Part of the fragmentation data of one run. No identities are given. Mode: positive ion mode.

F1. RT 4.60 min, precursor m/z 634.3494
'130.0729' '15'
'157.0960' '16'
'183.1523' '15'
'195.1129' '20'
'215.1075' '16'
'229.1559' '36'
'233.1388' '18'
'244.9682' '19'
'245.1153' '17'
'263.1398' '82'
'351.2063' '20'
'360.1919' '100'
'361.1951' '31'
'367.2733' '19'
'369.2101' '22'
'376.2209' '16'
'452.3004' '17'
'470.2611' '40'
'471.2640' '21'
'564.9684' '16'
'609.3297' '18'
'632.3197' '18'

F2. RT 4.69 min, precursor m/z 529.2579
'120.0795' '10'
'183.1520' '11'
'198.1204' '9'
'211.0822' '11'
'214.8506' '11'
'227.1149' '85'
'228.1199' '17'
'229.1485' '26'
'231.1091' '9'
'246.1098' '10'
'255.1096' '100'
'256.1114' '31'
'263.1523' '14'
'281.1342' '11'
'283.1043' '38'
'291.0597' '9'
'298.1604' '9'
'305.0475' '9'
'354.2587' '10'
'359.1432' '9'
'399.6978' '10'
'430.1805' '10'

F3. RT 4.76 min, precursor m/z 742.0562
'130.1258' '21'
'183.1115' '16'
'184.1537' '17'
'192.0986' '17'
'200.1390' '94'
'200.1691' '18'
'211.1408' '19'
'228.1325' '100'
'229.1501' '25'
'235.1389' '16'
'344.1880' '26'
'360.1777' '24'
'380.1289' '17'
'381.2343' '16'
'383.2242' '25'
'433.7230' '16'
'492.7502' '18'
'544.8223' '21'
'666.3549' '18'
'666.7117' '17'
'667.2066' '18'
'667.2507' '16'

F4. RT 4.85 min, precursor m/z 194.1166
'91.0578' '13'
'102.0428' '9'
'105.0732' '15'
'107.0550' '13'
'108.0528' '7'
'118.9677' '11'
'135.0429' '8'
'136.0473' '8'
'145.9818' '10'
'146.0538' '11'
'151.0473' '12'
'152.0433' '9'
'153.0484' '27'
'154.0673' '4'
'170.0642' '10'
'177.0009' '9'
'179.0599' '100'
'180.0570' '10'

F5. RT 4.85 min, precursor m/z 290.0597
'57.9916' '12'
'75.9555' '11'
'115.0904' '14'
'131.0009' '29'
'168.0344' '18'
'179.0617' '45'
'187.0386' '29'
'197.0656' '14'
'207.0532' '100'
'208.0562' '16'
'219.0195' '18'
'225.0688' '29'
'237.0319' '30'
'241.8371' '13'
'244.1177' '12'
'247.0461' '11'
'253.0452' '24'
'255.0411' '42'
'256.0434' '13'
'263.0108' '15'
'270.1851' '30'
'273.0559' '47'

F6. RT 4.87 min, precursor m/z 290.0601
'77.0404' '13'
'95.0637' '9'
'110.0696' '9'
'159.0208' '11'
'159.0668' '18'
'179.0589' '48'
'181.0716' '21'
'197.0711' '9'
'207.0542' '100'
'208.0576' '18'
'225.0637' '28'
'237.0361' '35'
'244.0303' '9'
'251.0161' '9'
'253.0431' '32'
'254.0470' '12'
'255.0420' '31'
'256.0416' '12'
'262.0510' '10'
'270.1837' '9'
'273.0518' '43'
'277.0514' '9'

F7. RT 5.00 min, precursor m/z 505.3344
'84.0800' '11'
'86.0952' '12'
'115.0377' '13'
'131.0175' '14'
'139.1518' '11'
'154.1249' '11'
'169.1305' '12'
'185.1035' '13'
'193.0383' '11'
'193.1349' '11'
'201.0888' '10'
'211.1427' '10'
'241.0414' '13'
'282.1354' '11'
'298.8647' '14'
'330.9312' '12'
'331.0469' '11'
'333.0030' '11'
'359.2346' '20'
'375.0258' '11'
'387.1957' '12'
'505.3371' '100'

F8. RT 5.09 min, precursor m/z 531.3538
'57.9314' '15'
'131.0039' '14'
'140.0649' '16'
'162.1008' '14'
'168.1316' '14'
'213.0856' '17'
'230.1594' '15'
'233.0292' '14'
'233.1992' '14'
'235.1186' '46'
'287.1091' '16'
'289.1878' '16'
'296.9332' '14'
'302.1386' '16'
'307.1071' '16'
'310.0929' '16'
'351.9326' '16'
'358.6624' '13'
'397.0330' '17'
'460.4364' '14'
'464.6862' '14'
'531.3505' '100'

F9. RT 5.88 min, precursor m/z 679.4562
'149.0392' '11'
'176.0854' '11'
'181.0849' '12'
'197.1143' '11'
'262.0349' '15'
'302.9062' '10'
'350.9078' '10'
'379.0907' '10'
'452.8114' '11'
'462.1998' '11'
'470.8171' '12'
'475.2055' '11'
'477.1793' '10'
'487.9612' '15'
'492.8521' '12'
'522.9776' '11'
'548.0944' '15'
'554.2035' '13'
'587.6685' '15'
'595.4722' '12'
'673.9134' '11'
'679.4587' '100'

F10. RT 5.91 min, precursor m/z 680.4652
'120.0834' '23'
'151.0042' '19'
'194.0285' '19'
'201.1256' '18'
'223.2414' '20'
'242.0952' '18'
'243.1325' '20'
'303.9451' '21'
'316.9001' '21'
'390.0094' '23'
'415.0215' '18'
'425.4620' '19'
'425.8239' '20'
'455.1410' '20'
'481.5753' '18'
'506.8788' '21'
'513.1010' '26'
'552.9501' '21'
'567.2853' '24'
'623.1165' '20'
'625.0284' '18'
'680.4622' '100'

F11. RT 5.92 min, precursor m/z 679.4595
'151.0121' '7'
'157.1379' '7'
'174.9973' '7'
'175.0289' '7'
'224.1270' '7'
'229.1818' '6'
'231.0666' '6'
'234.1865' '6'
'296.0257' '7'
'322.1980' '9'
'324.2244' '7'
'359.1703' '7'
'381.1638' '7'
'397.1671' '7'
'442.9662' '7'
'452.1257' '8'
'491.9427' '9'
'526.1462' '8'
'528.8948' '7'
'546.8053' '10'
'630.2643' '7'
'679.4597' '100'

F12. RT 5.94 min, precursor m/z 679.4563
'135.0040' '11'
'140.0651' '12'
'172.9832' '8'
'233.1681' '8'
'289.0855' '9'
'290.1918' '8'
'298.1942' '12'
'298.9293' '10'
'370.8480' '9'
'404.1039' '9'
'415.5063' '10'
'425.0219' '9'
'425.1408' '8'
'437.1730' '8'
'476.9042' '9'
'488.8822' '9'
'491.9153' '9'
'496.1881' '8'
'521.1277' '8'
'589.0071' '9'
'639.3664' '8'
'679.4572' '100'

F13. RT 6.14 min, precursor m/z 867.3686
'453.1682' '100'
'454.1692' '33'
'455.1691' '11'

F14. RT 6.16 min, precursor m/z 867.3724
'453.1674' '100'
'454.1715' '37'
'455.1650' '15'
'456.1719' '5'

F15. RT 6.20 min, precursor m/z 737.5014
'101.1118' '11'
'117.0916' '12'
'129.0996' '10'
'218.0736' '10'
'229.1580' '8'
'272.1054' '14'
'294.9632' '9'
'311.1193' '10'
'323.3044' '15'
'343.2379' '9'
'344.8381' '11'
'437.1798' '15'
'437.2164' '9'
'437.2490' '10'
'438.1993' '8'
'481.8761' '9'
'493.0858' '13'
'554.1564' '9'
'599.1644' '9'
'625.4655' '11'
'697.4883' '10'
'737.4998' '100'

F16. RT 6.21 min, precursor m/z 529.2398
'119.0833' '8'
'136.0945' '7'
'155.0815' '7'
'230.1129' '7'
'272.0136' '6'
'287.1057' '8'
'303.1241' '8'
'322.9910' '9'
'326.1031' '7'
'331.0795' '7'
'355.1844' '7'
'362.9063' '7'
'366.1172' '11'
'371.0022' '9'
'384.0182' '7'
'397.1120' '7'
'437.1932' '100'
'438.1941' '30'
'438.2556' '8'
'438.8112' '7'
'441.8168' '7'
'486.2630' '7'

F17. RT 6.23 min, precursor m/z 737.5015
'129.1042' '8'
'164.0073' '17'
'261.0384' '11'
'265.1884' '8'
'291.1893' '8'
'301.1789' '12'
'318.1755' '8'
'371.2246' '9'
'375.1648' '9'
'437.1897' '29'
'438.1992' '11'
'438.8180' '11'
'440.4394' '9'
'444.2445' '8'
'539.8372' '9'
'576.0834' '9'
'579.8925' '9'
'595.0311' '9'
'644.0117' '8'
'701.0109' '8'
'733.5604' '9'
'737.4994' '100'

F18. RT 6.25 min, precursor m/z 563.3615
'118.1351' '11'
'122.8747' '11'
'131.0153' '14'
'176.1830' '13'
'198.9635' '17'
'234.8993' '11'
'270.1808' '12'
'272.2171' '11'
'277.2353' '13'
'291.9734' '12'
'292.1669' '61'
'293.1676' '17'
'294.1799' '100'
'294.7586' '12'
'295.1858' '18'
'297.0600' '12'
'310.1875' '16'
'335.2052' '11'
'363.8615' '10'
'434.0461' '12'
'508.0521' '15'
'561.3519' '16'

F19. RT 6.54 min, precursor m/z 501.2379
'90.0577' '10'
'134.0614' '11'
'171.0779' '11'
'195.0322' '13'
'201.1172' '14'
'223.1286' '14'
'263.0529' '11'
'296.8820' '13'
'317.1421' '17'
'318.1433' '12'
'322.1344' '14'
'323.1628' '13'
'335.1526' '100'
'336.1543' '35'
'337.1444' '13'
'353.1620' '66'
'354.1699' '23'
'367.0463' '14'
'409.0496' '11'
'409.1895' '85'
'410.1931' '33'
'499.2501' '12'

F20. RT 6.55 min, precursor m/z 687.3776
'223.1019' '5'
'272.8702' '5'
'311.9723' '5'
'317.1422' '10'
'317.1763' '6'
'323.1614' '7'
'335.1515' '39'
'336.1498' '6'
'353.1605' '18'
'353.2393' '5'
'374.1605' '5'
'394.2061' '5'
'407.4028' '5'
'409.1891' '100'
'410.1946' '31'
'410.4298' '5'
'411.1470' '5'
'411.2028' '6'
'413.2720' '8'
'548.6999' '5'
'596.3376' '6'
'597.3248' '5'

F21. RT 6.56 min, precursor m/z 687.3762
'80.9471' '6'
'151.0049' '7'
'214.0615' '6'
'317.1442' '8'
'318.1353' '6'
'323.1564' '10'
'330.0710' '6'
'334.9174' '7'
'335.1528' '12'
'336.1529' '8'
'337.1572' '6'
'353.1267' '5'
'353.1692' '20'
'354.1646' '5'
'408.1409' '5'
'409.1887' '100'
'410.1933' '37'
'411.1935' '9'
'431.2546' '6'
'437.6563' '5'
'539.2408' '6'
'595.3369' '5'

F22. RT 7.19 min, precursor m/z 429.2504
'95.0856' '18'
'132.1006' '11'
'150.9871' '12'
'165.0935' '12'
'203.0246' '12'
'206.0211' '18'
'215.0897' '12'
'251.1797' '10'
'285.1286' '13'
'312.9525' '11'
'313.1671' '14'
'319.1949' '43'
'320.1979' '11'
'325.3249' '14'
'333.7909' '14'
'337.2047' '100'
'338.2149' '32'
'338.2511' '11'
'341.1934' '18'
'343.2159' '22'
'355.1210' '13'
'355.2171' '27'

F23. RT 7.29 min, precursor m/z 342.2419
'113.0667' '19'
'146.0548' '23'
'147.0607' '12'
'157.0884' '12'
'158.0601' '24'
'159.0675' '100'
'159.1024' '16'
'160.0713' '28'
'172.0748' '61'
'172.1038' '13'
'173.0747' '29'
'175.0617' '20'
'176.0221' '13'
'176.0729' '26'
'184.0944' '17'
'185.0855' '14'
'186.0930' '24'
'187.1081' '13'
'200.1074' '18'
'240.1479' '16'
'244.1308' '18'
'342.2450' '98'

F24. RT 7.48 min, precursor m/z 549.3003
'131.0063' '9'
'135.0762' '9'
'149.0162' '17'
'163.1505' '9'
'165.0911' '8'
'184.9118' '9'
'215.0986' '10'
'233.1150' '17'
'279.1453' '9'
'371.2210' '8'
'379.1695' '100'
'379.2607' '10'
'380.1723' '31'
'381.1764' '12'
'390.9292' '9'
'403.2367' '8'
'410.2850' '8'
'465.2611' '9'
'493.2852' '8'
'501.3224' '8'
'535.3389' '8'
'549.3017' '13'

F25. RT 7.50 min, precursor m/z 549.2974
'84.1200' '13'
'104.9967' '17'
'149.0196' '11'
'149.0925' '15'
'202.1107' '12'
'215.1029' '10'
'233.1081' '28'
'234.1196' '17'
'341.2039' '11'
'347.1971' '10'
'371.2201' '20'
'378.2779' '12'
'379.1705' '100'
'379.2115' '24'
'380.1696' '26'
'380.2290' '15'
'413.0106' '13'
'457.9608' '16'
'517.3417' '10'
'520.3212' '10'
'546.2430' '11'
'547.4842' '12'

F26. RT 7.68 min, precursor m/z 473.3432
'86.9736' '14'
'164.9836' '10'
'174.0730' '12'
'176.0642' '11'
'202.1076' '11'
'218.1470' '8'
'249.1171' '10'
'267.1633' '9'
'271.1487' '8'
'288.0327' '8'
'308.1285' '12'
'321.2031' '9'
'345.2443' '13'
'364.1761' '11'
'371.1668' '7'
'394.3122' '10'
'397.1833' '8'
'406.1595' '9'
'411.1264' '8'
'424.9534' '8'
'471.3648' '13'
'473.3429' '100'

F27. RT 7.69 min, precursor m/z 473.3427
'98.9763' '12'
'153.0557' '15'
'155.0617' '10'
'165.0883' '9'
'175.0501' '11'
'175.1185' '12'
'210.0408' '11'
'219.0022' '13'
'219.0935' '11'
'226.1286' '12'
'251.8638' '13'
'265.2529' '10'
'290.8940' '11'
'302.1385' '13'
'306.1357' '9'
'345.2406' '13'
'363.1866' '12'
'385.2385' '9'
'393.1841' '10'
'446.3201' '11'
'471.3951' '10'
'473.3415' '100'

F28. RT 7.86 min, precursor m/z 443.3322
'84.0816' '10'
'95.0853' '11'
'133.0891' '11'
'137.9627' '10'
'157.0779' '9'
'173.1270' '8'
'175.0575' '7'
'176.9194' '9'
'181.1218' '9'
'199.1479' '10'
'202.9871' '13'
'236.1158' '8'
'249.1070' '7'
'259.1108' '10'
'310.2880' '9'
'312.8953' '8'
'346.1601' '11'
'346.8150' '8'
'348.2566' '7'
'362.2316' '8'
'423.2820' '11'
'443.3337' '100'

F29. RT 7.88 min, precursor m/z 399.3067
'115.9670' '6'
'120.9955' '6'
'131.0038' '8'
'136.9306' '8'
'147.0774' '6'
'157.0779' '8'
'159.1153' '9'
'173.0490' '9'
'213.0186' '9'
'238.0385' '5'
'261.1440' '5'
'275.1305' '6'
'297.3030' '8'
'339.1508' '9'
'343.1383' '8'
'358.2330' '7'
'377.9262' '6'
'396.9653' '5'
'397.2386' '11'
'399.3080' '100'

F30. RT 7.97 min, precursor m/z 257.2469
'91.0563' '14'
'93.0571' '12'
'104.0512' '8'
'117.0785' '14'
'132.0616' '10'
'133.0503' '15'
'146.0583' '34'
'147.0672' '59'
'153.0900' '18'
'161.0393' '14'
'174.0545' '14'
'175.0622' '100'
'176.0773' '15'
'185.0952' '14'
'186.0550' '21'
'187.0530' '12'
'188.0699' '44'
'188.0958' '8'
'189.0758' '21'
'190.0913' '11'
'204.0992' '15'
'226.0686' '13'

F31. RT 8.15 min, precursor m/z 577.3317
'104.9913' '6'
'153.1098' '7'
'209.0451' '6'
'215.1449' '8'
'224.2522' '7'
'243.1292' '7'
'262.1732' '8'
'296.2928' '6'
'313.3217' '6'
'372.2016' '8'
'379.1099' '7'
'379.1698' '100'
'380.1732' '23'
'402.2188' '6'
'407.2002' '25'
'408.2056' '14'
'409.1983' '6'
'516.3118' '6'
'516.3434' '7'
'575.3420' '10'
'575.4198' '7'
'577.3275' '15'

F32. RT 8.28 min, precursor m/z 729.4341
'104.0552' '7'
'111.0452' '8'
'115.0781' '8'
'133.0950' '11'
'182.9324' '8'
'184.0744' '16'
'228.9861' '8'
'244.1652' '7'
'278.8190' '7'
'280.3047' '7'
'315.1033' '17'
'366.3220' '7'
'438.1175' '10'
'438.3234' '21'
'531.2715' '20'
'533.2924' '7'
'580.1112' '7'
'584.3788' '10'
'685.4264' '16'
'686.4331' '18'
'694.0734' '7'
'729.4356' '100'

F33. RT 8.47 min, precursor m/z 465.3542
'93.0783' '12'
'119.0464' '10'
'123.0797' '7'
'186.9717' '15'
'230.0557' '8'
'252.0058' '8'
'266.1635' '17'
'305.1940' '11'
'311.1264' '8'
'311.2950' '24'
'328.3111' '10'
'353.1718' '15'
'353.2353' '9'
'353.2876' '14'
'355.0721' '11'
'355.1021' '12'
'368.3464' '14'
'407.2019' '14'
'423.7660' '12'
'424.3759' '9'
'463.2944' '10'
'465.3522' '100'

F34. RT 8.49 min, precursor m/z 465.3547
'89.9917' '9'
'95.0489' '12'
'119.9702' '10'
'134.0866' '9'
'140.0632' '9'
'145.1026' '10'
'167.0586' '9'
'214.2656' '8'
'221.1820' '7'
'223.0634' '9'
'225.0457' '7'
'263.0853' '8'
'279.1719' '8'
'311.0952' '8'
'311.2906' '14'
'353.2296' '14'
'353.2599' '9'
'368.2662' '10'
'369.3539' '9'
'376.1321' '8'
'412.3775' '13'
'465.3559' '100'

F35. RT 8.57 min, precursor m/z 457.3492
'128.8466' '8'
'141.1310' '8'
'157.0410' '7'
'177.0839' '9'
'183.0995' '9'
'187.0968' '8'
'215.0693' '6'
'237.1008' '6'
'249.1204' '6'
'283.1482' '6'
'303.1797' '6'
'310.3030' '6'
'318.0974' '6'
'353.2242' '6'
'371.1786' '8'
'399.2226' '6'
'401.2708' '7'
'413.8762' '8'
'422.1757' '6'
'427.2845' '6'
'454.8357' '8'
'457.3508' '100'

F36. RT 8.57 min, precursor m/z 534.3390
'117.1497' '11'
'151.1533' '12'
'154.0806' '12'
'161.0976' '17'
'166.0528' '12'
'176.0616' '10'
'192.0343' '13'
'222.1200' '13'
'223.1048' '16'
'231.1697' '12'
'239.0919' '13'
'279.9760' '14'
'333.1157' '11'
'344.9749' '17'
'385.1763' '10'
'422.2110' '23'
'424.2256' '10'
'447.2827' '13'
'465.3379' '10'
'478.2656' '11'
'481.3660' '12'
'534.3367' '100'

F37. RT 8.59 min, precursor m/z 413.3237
'91.0527' '10'
'119.0965' '13'
'125.0127' '12'
'146.9692' '8'
'151.1118' '11'
'153.0510' '14'
'174.1362' '11'
'181.1600' '9'
'184.8982' '12'
'198.1400' '10'
'201.0017' '11'
'279.0788' '10'
'305.1838' '7'
'332.2384' '8'
'357.1432' '7'
'372.0947' '6'
'383.3995' '11'
'409.1381' '11'
'410.3171' '7'
'410.3816' '6'
'410.4616' '8'
'413.3228' '100'

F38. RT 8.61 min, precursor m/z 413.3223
'133.1010' '6'
'144.0627' '6'
'154.0485' '4'
'172.0594' '5'
'181.0180' '6'
'184.8142' '6'
'184.8926' '5'
'219.8327' '5'
'270.2950' '5'
'277.0332' '4'
'301.1442' '5'
'327.0803' '4'
'352.3877' '5'
'357.1391' '4'
'358.2445' '5'
'369.1246' '5'
'373.2072' '4'
'377.2196' '5'
'392.7113' '4'
'402.7892' '4'
'410.4577' '5'
'413.3221' '100'

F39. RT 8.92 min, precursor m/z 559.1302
'102.0736' '19'
'134.0200' '13'
'163.1428' '11'
'172.0882' '10'
'199.1693' '10'
'223.0663' '16'
'224.0679' '10'
'271.8795' '13'
'297.0910' '11'
'306.0387' '11'
'325.2030' '11'
'334.9761' '16'
'357.0706' '11'
'372.1560' '10'
'373.0893' '9'
'377.2071' '10'
'384.8059' '10'
'391.2829' '11'
'477.3489' '11'
'541.1498' '11'
'555.8758' '11'
'559.1301' '100'

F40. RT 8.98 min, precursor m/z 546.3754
'120.0770' '15'
'133.0668' '17'
'137.0730' '13'
'189.1284' '13'
'225.0798' '14'
'250.1761' '12'
'258.1472' '14'
'301.2138' '13'
'322.1325' '19'
'364.1654' '15'
'378.2289' '23'
'434.2466' '46'
'435.2545' '35'
'437.1974' '15'
'446.2874' '13'
'487.4263' '14'
'489.3199' '13'
'507.2958' '15'
'529.3307' '13'
'543.3724' '12'
'544.4804' '14'
'546.3767' '100'

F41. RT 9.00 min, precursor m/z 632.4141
'153.0536' '15'
'189.0437' '14'
'199.1012' '14'
'219.0881' '13'
'251.0951' '17'
'264.0925' '14'
'301.2091' '32'
'308.1488' '28'
'311.0814' '16'
'348.1337' '21'
'379.3043' '13'
'460.2637' '18'
'506.3561' '15'
'520.2874' '16'
'544.7172' '18'
'547.3683' '13'
'568.3615' '13'
'572.3906' '43'
'573.3998' '14'
'629.4150' '16'
'630.3997' '30'
'632.4114' '100'

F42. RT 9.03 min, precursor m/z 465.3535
'122.9367' '11'
'133.0142' '15'
'164.1120' '11'
'172.1199' '11'
'196.1364' '16'
'205.1636' '12'
'225.1248' '14'
'251.1426' '10'
'272.1456' '15'
'273.1073' '13'
'278.1292' '13'
'296.1671' '12'
'306.2180' '15'
'311.3026' '13'
'329.1338' '15'
'354.9608' '12'
'355.0769' '14'
'394.1122' '12'
'408.2266' '12'
'437.2670' '13'
'463.3171' '12'
'465.3514' '100'

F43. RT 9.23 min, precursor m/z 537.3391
'111.1230' '14'
'149.0578' '24'
'191.1017' '24'
'193.0440' '27'
'213.0712' '12'
'236.1251' '13'
'237.1012' '14'
'248.1243' '13'
'251.1610' '13'
'266.1378' '13'
'278.1442' '13'
'282.2784' '16'
'318.1775' '13'
'363.1643' '17'
'380.2763' '14'
'382.1898' '14'
'384.2719' '14'
'416.3633' '13'
'418.9593' '14'
'477.3252' '20'
'535.3309' '13'
'537.3397' '100'

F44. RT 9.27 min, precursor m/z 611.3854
'87.0432' '30'
'89.0585' '15'
'140.0631' '15'
'203.1303' '20'
'215.1624' '14'
'221.1698' '14'
'242.8379' '13'
'255.1587' '13'
'283.1012' '12'
'288.1170' '15'
'310.1347' '14'
'319.2292' '21'
'354.3419' '12'
'371.2319' '13'
'445.0233' '14'
'481.3438' '12'
'495.3130' '12'
'543.8301' '12'
'581.7991' '12'
'608.4160' '15'
'609.4016' '15'
'611.3836' '100'

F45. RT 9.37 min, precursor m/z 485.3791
'141.1264' '9'
'173.1512' '8'
'184.8887' '10'
'188.9833' '8'
'194.1587' '11'
'227.2063' '5'
'241.1929' '6'
'243.8802' '6'
'245.1080' '8'
'251.1609' '6'
'283.2822' '6'
'312.9913' '7'
'348.0724' '5'
'348.9742' '6'
'436.2939' '7'
'442.3021' '6'
'462.2940' '7'
'482.2650' '8'
'483.2740' '6'
'483.4095' '7'
'483.5275' '5'
'485.3788' '100'

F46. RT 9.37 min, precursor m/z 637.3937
'154.0955' '18'
'207.1154' '11'
'211.0944' '100'
'212.0994' '17'
'213.0944' '12'
'225.0778' '11'
'227.0925' '18'
'240.9152' '11'
'249.1456' '11'
'251.0985' '11'
'269.1092' '18'
'269.1474' '11'
'276.1738' '12'
'283.2596' '11'
'409.2587' '11'
'465.3595' '11'
'493.4041' '12'
'525.2869' '14'
'576.3841' '15'
'635.3751' '20'
'635.4524' '15'
'637.3969' '30'

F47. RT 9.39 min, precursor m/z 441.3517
'121.1025' '8'
'123.1125' '16'
'125.0211' '12'
'131.0832' '9'
'151.1479' '8'
'157.1028' '10'
'180.1414' '8'
'196.0435' '8'
'247.1094' '8'
'252.0589' '9'
'283.2645' '11'
'294.1608' '8'
'326.1957' '8'
'328.1842' '15'
'332.7230' '9'
'341.3173' '10'
'381.3846' '8'
'401.2776' '8'
'415.2553' '11'
'438.1839' '9'
'438.5023' '14'
'441.3530' '100'

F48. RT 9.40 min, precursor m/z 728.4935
'117.0885' '10'
'157.1053' '4'
'158.1286' '4'
'175.1343' '5'
'186.1268' '7'
'215.1416' '4'
'247.1000' '5'
'290.1920' '4'
'293.1014' '4'
'313.1908' '4'
'410.7225' '5'
'429.2827' '4'
'505.6697' '5'
'589.5022' '5'
'664.4649' '4'
'682.2977' '4'
'685.4333' '100'
'685.5418' '7'
'686.4367' '48'
'687.4369' '13'
'687.5303' '5'
'688.4448' '8'

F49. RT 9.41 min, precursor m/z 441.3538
'123.0398' '10'
'172.0278' '9'
'175.1498' '8'
'178.8976' '8'
'184.9815' '9'
'200.0188' '8'
'211.1367' '9'
'217.0763' '9'
'219.2108' '9'
'254.2795' '8'
'256.9779' '8'
'262.2275' '11'
'283.2647' '8'
'291.2124' '8'
'301.1092' '7'
'319.1861' '9'
'328.1952' '8'
'371.1624' '7'
'372.1704' '19'
'394.3788' '9'
'439.5054' '8'
'441.3531' '100'

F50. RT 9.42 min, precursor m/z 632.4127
'123.0486' '16'
'125.9565' '16'
'158.9748' '15'
'191.0545' '14'
'209.0786' '28'
'227.1218' '15'
'245.1136' '14'
'251.0906' '28'
'280.1517' '15'
'299.2769' '14'
'308.1502' '21'
'323.8807' '21'
'332.2991' '17'
'345.1736' '15'
'421.3501' '14'
'518.2684' '16'
'572.3844' '17'
'575.3348' '19'
'612.4672' '15'
'630.4000' '27'
'630.4837' '15'
'632.4141' '100'

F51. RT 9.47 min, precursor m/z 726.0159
'117.0909' '18'
'175.1333' '14'
'186.1247' '6'
'233.2080' '6'
'234.1774' '6'
'244.1592' '10'
'263.2072' '5'
'273.1801' '12'
'293.1993' '5'
'302.2037' '5'
'415.1140' '6'
'510.8242' '6'
'536.0646' '5'
'551.1697' '5'
'579.5899' '5'
'639.7144' '5'
'679.4561' '6'
'685.4359' '100'
'686.4355' '69'
'687.4422' '20'
'723.5072' '6'
'724.4377' '6'

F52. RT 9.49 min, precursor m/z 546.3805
'86.0990' '12'
'100.0870' '11'
'130.1499' '11'
'140.0668' '15'
'165.0962' '14'
'181.0919' '11'
'183.0647' '28'
'183.0878' '14'
'185.0834' '21'
'191.0687' '11'
'247.1477' '13'
'247.2039' '12'
'317.1657' '14'
'377.1968' '14'
'432.2359' '27'
'434.2487' '29'
'435.2955' '12'
'437.2150' '31'
'490.3297' '24'
'543.4243' '15'
'544.3650' '32'
'546.3757' '100'

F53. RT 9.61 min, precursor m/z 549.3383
'93.0323' '25'
'105.0310' '28'
'109.0974' '24'
'183.0667' '75'
'206.1095' '24'
'293.1749' '33'
'294.1716' '38'
'295.1895' '53'
'310.1734' '27'
'317.1752' '54'
'375.0221' '24'
'376.1863' '38'
'377.1899' '28'
'377.2467' '26'
'438.2203' '31'
'441.0901' '24'
'489.3177' '62'
'490.3142' '40'
'506.4088' '24'
'546.3685' '79'
'547.3819' '79'
'549.3373' '100'

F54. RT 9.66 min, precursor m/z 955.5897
'132.1008' '8'
'175.1267' '8'
'192.1310' '10'
'204.0827' '9'
'254.1503' '10'
'259.1631' '9'
'287.8240' '8'
'288.1915' '17'
'289.2039' '8'
'296.1565' '11'
'425.1837' '9'
'504.3225' '9'
'515.9423' '8'
'521.3206' '8'
'547.4949' '9'
'777.0340' '10'
'799.9424' '10'
'850.1915' '10'
'907.5739' '9'
'931.5599' '9'
'953.5741' '9'
'955.5911' '100'

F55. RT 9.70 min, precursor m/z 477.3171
'97.1005' '16'
'121.1004' '16'
'143.0739' '14'
'153.0529' '48'
'154.0531' '15'
'154.0704' '16'
'171.0661' '33'
'172.1165' '16'
'190.1488' '16'
'192.1249' '15'
'225.1817' '28'
'236.1221' '17'
'253.0710' '16'
'253.1269' '14'
'254.0830' '15'
'365.1170' '16'
'383.2853' '14'
'418.2871' '17'
'420.2915' '15'
'445.4170' '17'
'475.2825' '18'
'477.3159' '100'

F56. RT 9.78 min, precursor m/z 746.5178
'117.0905' '71'
'153.1689' '22'
'156.0987' '23'
'157.0958' '25'
'157.1133' '24'
'186.1216' '51'
'215.1467' '35'
'233.1770' '31'
'244.1600' '49'
'313.1988' '39'
'325.2519' '23'
'345.1633' '21'
'389.2522' '26'
'413.2637' '55'
'525.3539' '21'
'603.5360' '100'
'604.5338' '45'
'685.4649' '22'
'700.4897' '23'
'742.5100' '25'
'743.4857' '25'
'744.1620' '25'

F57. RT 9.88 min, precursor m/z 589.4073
'111.0790' '10'
'124.8549' '8'
'159.8285' '9'
'161.8960' '7'
'189.1172' '7'
'197.0865' '7'
'199.1313' '100'
'200.1324' '17'
'218.0973' '8'
'262.1541' '7'
'263.1464' '8'
'277.1625' '8'
'309.1242' '9'
'313.2059' '7'
'378.2322' '17'
'397.2194' '7'
'403.3164' '8'
'413.2624' '18'
'414.2706' '13'
'459.3112' '9'
'521.3839' '7'
'587.4401' '10'

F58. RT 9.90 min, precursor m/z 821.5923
'184.8845' '9'
'210.7876' '10'
'260.1813' '12'
'303.8306' '9'
'322.2090' '12'
'328.2281' '10'
'365.2315' '11'
'369.8064' '12'
'381.1409' '9'
'431.2506' '9'
'431.3460' '9'
'445.2750' '9'
'469.1491' '9'
'513.4294' '10'
'532.3802' '8'
'642.4431' '9'
'762.5026' '10'
'776.4953' '9'
'818.5952' '10'
'818.6402' '10'
'819.4692' '10'
'821.5953' '100'

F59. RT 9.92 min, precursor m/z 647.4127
'119.0940' '11'
'128.0423' '11'
'132.1073' '11'
'169.1071' '16'
'184.0770' '12'
'235.1311' '33'
'245.2009' '12'
'253.1478' '12'
'254.1528' '12'
'263.1275' '23'
'281.1398' '27'
'285.8268' '12'
'306.1251' '13'
'339.1726' '12'
'361.2076' '17'
'381.2143' '14'
'475.2673' '26'
'587.3869' '13'
'588.3941' '21'
'602.7848' '15'
'645.4392' '28'
'647.4155' '100'

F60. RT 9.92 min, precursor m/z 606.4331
'152.1151' '21'
'191.1249' '20'
'195.2262' '21'
'211.2090' '18'
'217.1259' '25'
'220.1420' '17'
'230.1539' '19'
'276.1548' '60'
'277.1587' '18'
'322.1667' '36'
'325.1737' '20'
'336.1806' '25'
'364.1673' '21'
'382.1749' '27'
'432.2250' '17'
'434.2910' '27'
'435.2852' '18'
'449.3065' '17'
'494.3054' '33'
'563.4416' '20'
'603.4014' '33'
'606.4316' '100'

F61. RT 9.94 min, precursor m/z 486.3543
'96.9222' '12'
'103.9254' '10'
'146.0713' '12'
'163.0815' '11'
'178.8817' '10'
'178.9030' '10'
'184.8950' '13'
'204.9862' '10'
'210.0520' '14'
'218.1262' '12'
'233.1745' '13'
'255.2282' '10'
'262.1002' '10'
'283.1878' '11'
'312.2981' '14'
'342.3835' '10'
'343.2079' '14'
'360.3088' '10'
'374.2325' '20'
'375.2251' '24'
'484.3814' '11'
'486.3499' '100'

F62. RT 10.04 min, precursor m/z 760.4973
'98.0983' '13'
'105.0698' '14'
'118.0963' '16'
'178.0111' '13'
'184.0748' '17'
'185.0740' '13'
'185.9919' '13'
'237.1078' '18'
'263.0844' '14'
'274.1360' '14'
'306.7939' '13'
'335.2382' '13'
'527.5527' '14'
'593.3886' '16'
'633.7665' '14'
'700.4833' '22'
'703.4410' '23'
'757.0079' '14'
'757.5011' '30'
'758.0112' '19'
'758.4896' '25'
'760.4928' '100'

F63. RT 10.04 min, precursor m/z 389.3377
'85.9976' '15'
'149.0244' '100'
'149.0466' '11'
'150.0284' '9'
'185.1335' '12'
'222.0550' '8'
'252.8746' '10'
'267.1539' '9'
'275.9988' '13'
'283.1584' '10'
'287.1565' '9'
'301.1238' '12'
'333.1594' '11'
'341.1915' '28'
'387.1976' '8'
'387.2549' '8'
'387.3687' '13'

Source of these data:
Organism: Pseudomonas aeruginosa
MS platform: maXis
Study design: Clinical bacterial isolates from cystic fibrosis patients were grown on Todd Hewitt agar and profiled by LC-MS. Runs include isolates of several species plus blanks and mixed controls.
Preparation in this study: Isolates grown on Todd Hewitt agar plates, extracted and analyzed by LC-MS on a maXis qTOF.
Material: clinical isolate from cystic fibrosis patient
Medium: Todd Hewitt agar
Data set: CF Strains Todd Hewitt Agar
Repository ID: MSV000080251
